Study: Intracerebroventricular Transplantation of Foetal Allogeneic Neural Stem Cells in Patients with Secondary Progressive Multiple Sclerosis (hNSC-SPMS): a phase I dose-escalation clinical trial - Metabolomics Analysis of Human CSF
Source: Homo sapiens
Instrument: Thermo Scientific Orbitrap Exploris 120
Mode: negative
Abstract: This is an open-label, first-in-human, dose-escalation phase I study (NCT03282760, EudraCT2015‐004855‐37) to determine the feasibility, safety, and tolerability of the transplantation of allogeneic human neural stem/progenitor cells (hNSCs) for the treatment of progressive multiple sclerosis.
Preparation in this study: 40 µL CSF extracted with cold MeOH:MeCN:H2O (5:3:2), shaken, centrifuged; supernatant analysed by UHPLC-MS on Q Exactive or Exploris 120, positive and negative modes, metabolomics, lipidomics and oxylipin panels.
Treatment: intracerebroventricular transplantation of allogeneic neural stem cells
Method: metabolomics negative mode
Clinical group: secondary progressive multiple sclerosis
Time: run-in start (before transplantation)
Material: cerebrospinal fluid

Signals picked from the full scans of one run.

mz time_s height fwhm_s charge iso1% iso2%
639.915 45 2.5e5 3 - - -
713.437 45 2.4e5 3 - - -
512.987 45 2.3e5 2 - - -
604.935 45 2.3e5 3 - - -
560.909 45 2.2e5 5 - - -
691.901 45 2.0e5 2 - - -
894.902 45 2.0e5 6 - - -
869.930 45 1.7e5 6 - - -
749.947 45 1.7e5 4 - - -
762.876 45 1.3e5 3 - - -
638.947 45 1.4e6 7 - - -
728.880 45 6.2e5 6 - - -
536.948 45 5.7e5 5 - - -
688.973 45 3.1e5 6 - - -
854.909 45 3.1e5 7 - - -
757.901 45 3.0e5 6 - - -
578.451 45 3.0e5 2 - - -
708.941 45 2.6e5 5 - - -
634.897 45 2.2e5 6 - - -
559.462 45 1.9e5 5 - - -
746.422 45 1.8e5 4 - - -
900.875 45 1.2e5 3 - - -
786.922 46 1.2e6 6 - - -
524.968 46 5.6e5 5 - - -
745.920 46 4.5e5 4 - - -
736.896 46 3.2e5 6 - - -
581.915 46 3.0e5 6 - - -
850.876 46 2.9e5 6 - - -
791.895 46 2.8e5 5 - - -
720.893 46 2.4e5 5 - - -
561.981 46 2.3e5 8 - - -
600.464 46 2.0e5 6 - - -
412.992 46 1.9e5 6 - - -
648.893 46 1.7e5 6 - - -
618.951 46 1.1e6 6 - - -
577.949 46 9.1e5 5 - - -
810.883 46 7.2e5 5 - - -
493.994 46 6.5e5 7 1 26 -
683.914 46 4.6e5 5 - - -
509.944 46 4.1e5 6 - - -
746.928 46 3.7e5 4 - - -
619.453 46 3.1e5 5 - - -
601.911 46 3.0e5 6 - - -
675.898 46 2.9e5 5 - - -
716.900 46 2.9e5 6 - - -
798.903 46 2.8e5 6 - - -
607.949 46 2.8e5 3 - - -
633.450 46 2.4e5 5 2 75 -
818.927 46 2.3e5 6 - - -
428.977 46 2.1e5 8 - - -
769.880 46 1.9e5 6 - - -
834.844 46 1.7e5 5 - - -
537.450 46 1.7e5 2 - - -
698.917 46 1.5e5 4 - - -
659.952 46 8.9e5 5 - - -
632.949 46 6.9e5 6 1 26 -
892.886 46 5.4e5 5 1 45 -
550.947 46 5.2e5 8 - - -
615.989 46 3.8e5 7 - - -
495.946 46 3.6e5 2 - - -
100.010 46 3.1e5 8 - - -
660.931 46 2.8e5 6 - - -
709.979 46 2.8e5 7 - - -
712.906 46 2.8e5 5 - - -
585.936 46 2.7e5 5 - - -
709.892 46 1.9e5 6 - - -
606.970 47 9.3e5 6 - - -
586.974 47 9.1e5 6 - - -
671.933 47 6.9e5 6 - - -
591.947 47 5.9e5 6 - - -
570.942 47 5.3e5 6 - - -
182.013 47 5.1e5 7 - - -
681.963 47 4.5e5 7 - - -
548.929 47 3.7e5 4 - - -
640.458 47 2.8e5 6 1 58 -
736.924 47 2.7e5 6 - - -
494.949 47 2.7e5 8 - - -
755.953 47 2.4e5 3 - - -
688.945 47 2.3e5 3 - - -
611.914 47 1.3e5 2 - - -
565.969 47 9.5e5 6 - - -
744.912 47 8.0e5 6 - - -
733.940 47 6.9e5 5 1 38 -
510.025 47 4.4e5 8 - - -
741.928 47 3.2e5 3 - - -
614.929 47 3.1e5 7 - - -
779.914 47 3.0e5 6 - - -
695.894 47 2.9e5 5 - - -
758.909 47 2.8e5 5 - - -
676.906 47 2.7e5 5 - - -
640.936 47 2.6e5 6 - - -
697.993 47 2.6e5 7 - - -
851.884 47 2.5e5 5 - - -
672.435 47 2.5e5 6 - - -
884.899 47 2.4e5 6 - - -
660.454 47 2.2e5 6 - - -
796.868 47 2.1e5 6 - - -
635.992 47 2.1e5 2 - - -
701.456 47 2.0e5 4 - - -
811.890 47 1.9e5 5 - - -
654.893 47 1.8e5 4 - - -
594.961 47 1.8e5 4 - - -
364.979 47 1.8e5 2 - - -
924.891 47 1.7e5 5 - - -
652.916 47 1.3e5 3 - - -
830.881 47 1.2e5 4 - - -
557.954 47 1.0e6 6 - - -
720.950 47 9.7e5 6 - - -
651.937 47 7.6e5 6 - - -
692.938 47 7.0e5 5 1 64 -
611.943 47 6.4e5 6 - - -
647.972 47 6.3e5 6 - - -
569.934 47 6.3e5 5 - - -
590.968 47 6.1e5 8 - - -
726.932 47 4.4e5 4 - - -
646.877 47 4.0e5 7 - - -
950.928 47 3.9e5 6 - - -
738.913 47 3.5e5 3 - - -
697.911 47 3.3e5 6 - - -
700.926 47 3.3e5 4 1 51 -
618.923 47 3.2e5 6 - - -
553.988 47 2.8e5 6 - - -
652.439 47 2.8e5 6 - - -
638.919 47 2.8e5 5 1 45 -
794.909 47 2.6e5 4 - - -
619.930 47 2.5e5 6 - - -
770.889 47 2.5e5 5 - - -
909.924 47 2.3e5 4 - - -
507.927 47 2.3e5 6 - - -
742.458 47 1.9e5 3 - - -
686.937 47 1.9e5 4 - - -
615.908 47 1.8e5 6 - - -
803.876 47 1.8e5 3 - - -
933.887 47 1.6e5 2 - - -
682.916 47 1.5e5 3 - - -
145.098 47 1.5e5 6 - - -
658.955 47 1.3e5 3 - - -
802.953 47 7.8e5 6 1 32 -
844.964 47 7.1e5 6 - - -
610.935 47 6.9e5 6 - - -
630.932 47 6.6e5 6 - - -
504.971 47 6.3e5 6 - - -
652.944 47 5.7e5 6 - - -
664.926 47 5.2e5 6 - - -
748.945 47 4.6e5 7 - - -
603.928 47 4.3e5 6 - - -
827.922 47 4.1e5 6 1 60 -
765.917 47 3.8e5 5 - - -
767.934 47 3.5e5 3 - - -
628.477 47 3.0e5 4 - - -
594.990 47 2.9e5 6 - - -
820.916 47 2.6e5 3 - - -
812.899 47 2.6e5 6 - - -
483.966 47 2.5e5 6 - - -
808.935 47 2.4e5 5 - - -
720.922 47 2.3e5 4 - - -
731.905 47 2.2e5 2 - - -
966.959 47 2.1e5 6 - - -
835.939 47 1.9e5 2 - - -
762.961 48 1.2e6 7 - - -
545.973 48 9.9e5 5 1 16 -
639.957 48 9.4e5 6 1 52 -
868.925 48 7.8e5 6 - - -
712.935 48 6.2e5 6 - - -
668.977 48 5.8e5 5 - - -
589.930 48 4.6e5 6 - - -
227.101 48 3.8e5 4 - - -
562.926 48 3.3e5 6 - - -
524.996 48 2.9e5 8 - - -
799.910 48 2.8e5 2 - - -
815.943 48 2.7e5 4 - - -
546.474 48 2.6e5 5 2 62 -
693.440 48 2.5e5 4 - - -
818.899 48 2.4e5 4 - - -
847.920 48 2.4e5 2 - - -
671.905 48 2.2e5 2 - - -
471.034 48 2.2e5 6 - - -
729.975 48 2.1e5 4 - - -
782.957 48 2.0e5 2 - - -
855.909 48 1.8e5 3 - - -
974.889 48 1.7e5 5 - - -
543.937 48 1.6e5 2 - - -
650.899 48 1.5e5 3 - - -
871.882 48 1.5e5 3 - - -
627.976 48 8.0e5 5 - - -
884.956 48 6.1e5 7 - - -
620.968 48 5.0e5 2 - - -
644.929 48 4.9e5 6 1 39 -
753.936 48 4.1e5 4 - - -
774.942 48 3.7e5 4 1 65 -
794.937 48 3.5e5 6 - - -
702.971 48 3.1e5 4 - - -
839.904 48 2.9e5 5 - - -
667.942 48 2.9e5 6 - - -
777.897 48 2.7e5 4 - - -
648.474 48 2.4e5 3 - - -
712.963 48 2.3e5 7 - - -
778.934 48 2.1e5 5 - - -
750.980 48 2.0e5 2 - - -
487.931 48 1.9e5 5 - - -
